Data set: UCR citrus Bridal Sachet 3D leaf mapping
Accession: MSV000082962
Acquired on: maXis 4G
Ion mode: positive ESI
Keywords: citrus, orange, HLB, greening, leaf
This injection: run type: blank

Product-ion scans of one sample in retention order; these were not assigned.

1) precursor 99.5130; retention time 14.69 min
      Peak         mz  Rel. Int.
         1     78.000         33
         2     78.999        182
         3     79.019         29
         4     79.997         28
         5     87.006        232
         6     88.006        270
         7     89.001        110
         8     89.970         41
         9     94.000         30
        10     96.012         47
        11     97.010       1000
        12     97.065         42
        13     98.007        294

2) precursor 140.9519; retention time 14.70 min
      Peak         mz  Rel. Int.
         1     90.947         50
         2     96.972         47
         3    101.950         68
         4    108.951         47
         5    113.962        126
         6    116.905         88
         7    118.968         54
         8    119.948         27
         9    123.052         25
        10    126.977         61
        11    130.942         65
        12    136.954         68
        13    140.950       1000

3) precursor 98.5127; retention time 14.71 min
      Peak         mz  Rel. Int.
         1     79.021         52
         2     87.005        614
         3     88.006        130
         4     88.024         29
         5     90.949         32
         6     94.013         31
         7     96.011       1000
         8     97.010        459

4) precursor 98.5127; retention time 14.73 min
      Peak         mz  Rel. Int.
         1     78.000         45
         2     86.007         43
         3     87.005       1000
         4     88.005         47
         5     90.949         54
         6     95.012         31
         7     95.988         57
         8     96.009        859
         9     97.010        244

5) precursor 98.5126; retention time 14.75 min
      Peak         mz  Rel. Int.
         1     77.999         85
         2     79.019         23
         3     87.005       1000
         4     87.970         25
         5     90.008         24
         6     90.947         43
         7     95.011         31
         8     96.010        895
         9     97.012        129

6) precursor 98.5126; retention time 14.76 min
      Peak         mz  Rel. Int.
         1     77.999         76
         2     79.021         27
         3     82.996         26
         4     86.007         83
         5     87.005        796
         6     87.029         36
         7     88.006         79
         8     88.025         24
         9     90.949         39
        10     93.929         26
        11     95.014         59
        12     96.010       1000
        13     97.011        266

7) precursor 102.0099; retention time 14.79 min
      Peak         mz  Rel. Int.
         1     79.019        273
         2     88.024       1000
         3     90.005         33
         4     97.028        594
         5     99.008         60
         6     99.949         29
         7    100.032         43

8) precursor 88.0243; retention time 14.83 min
      Peak         mz  Rel. Int.
         1     86.007        660
         2     86.507       1000
         3     88.025        411

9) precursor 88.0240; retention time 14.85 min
      Peak         mz  Rel. Int.
         1     77.007        390
         2     78.001       1000
         3     86.005        951

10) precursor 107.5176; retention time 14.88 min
      Peak         mz  Rel. Int.
         1     79.938        500
         2     81.997        467
         3     86.004        917
         4     87.006        417
         5     90.949        500
         6     95.012       1000
         7     96.006        483
         8     97.008        483
         9     97.030        450
        10     97.954        317
        11     97.996        200
        12     99.949        450
        13    101.943        533
        14    105.015        600

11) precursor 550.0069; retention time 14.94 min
      Peak         mz  Rel. Int.
         1     95.009         47
         2    115.959        136
         3    131.971         71
         4    133.970        162
         5    155.007         51
         6    185.951         47
         7    210.914         49
         8    212.905         47
         9    236.959         51
        10    246.918         71
        11    273.764         51
        12    321.924         69
        13    328.954         53
        14    336.799         61
        15    388.783         61
        16    411.945         73
        17    471.489         95
        18    479.153         57
        19    501.077         55
        20    507.537         75
        21    509.146         51
        22    518.009         87
        23    526.499        109
        24    526.992       1000
        25    527.471         51
        26    527.499         91
        27    528.017         93
        28    538.528         67

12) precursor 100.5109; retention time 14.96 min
      Peak         mz  Rel. Int.
         1     78.004         67
         2     79.999         22
         3     81.944         22
         4     87.005       1000
         5     88.006        138
         6     89.001         43
         7     90.949        161
         8     96.010        439
         9     97.011        145
        10     97.933         22
        11     97.953         29
        12     98.007         50

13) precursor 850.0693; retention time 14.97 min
      Peak         mz  Rel. Int.
         1    182.970        117
         2    221.952        137
         3    243.946         93
         4    248.917         88
         5    276.967        102
         6    280.932        141
         7    299.926        176
         8    316.920        102
         9    319.937         83
        10    330.868        132
        11    337.951        141
        12    339.938        141
        13    358.930         88
        14    359.957         98
        15    368.973         78
        16    431.935         78
        17    471.944         93
        18    483.981        107
        19    493.966        112
        20    533.695        146
        21    563.961        117
        22    675.944        132
        23    676.004        141
        24    676.976        205
        25    688.923        176
        26    694.019        141
        27    807.903        151
        28    807.991       1000

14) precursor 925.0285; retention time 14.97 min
      Peak         mz  Rel. Int.
         1    175.988         23
         2    247.931         72
         3    319.934         22
         4    321.929         57
         5    341.933         35
         6    431.945         22
         7    433.943         62
         8    453.951         57
         9    543.964         36
        10    545.958         35
        11    563.964         20
        12    565.963         81
        13    566.956         21
        14    657.974         28
        15    677.977        182
        16    678.980         44
        17    789.990        171
        18    790.993         51
        19    922.010       1000
        20    923.013        210

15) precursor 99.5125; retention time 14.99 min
      Peak         mz  Rel. Int.
         1     79.998         55
         2     87.006       1000
         3     88.007         73
         4     88.028        148
         5     88.955         48
         6     89.941         55
         7     90.952        234
         8     91.948         40
         9     92.948         45
        10     96.010        787
        11     97.007         73
        12     98.008         53
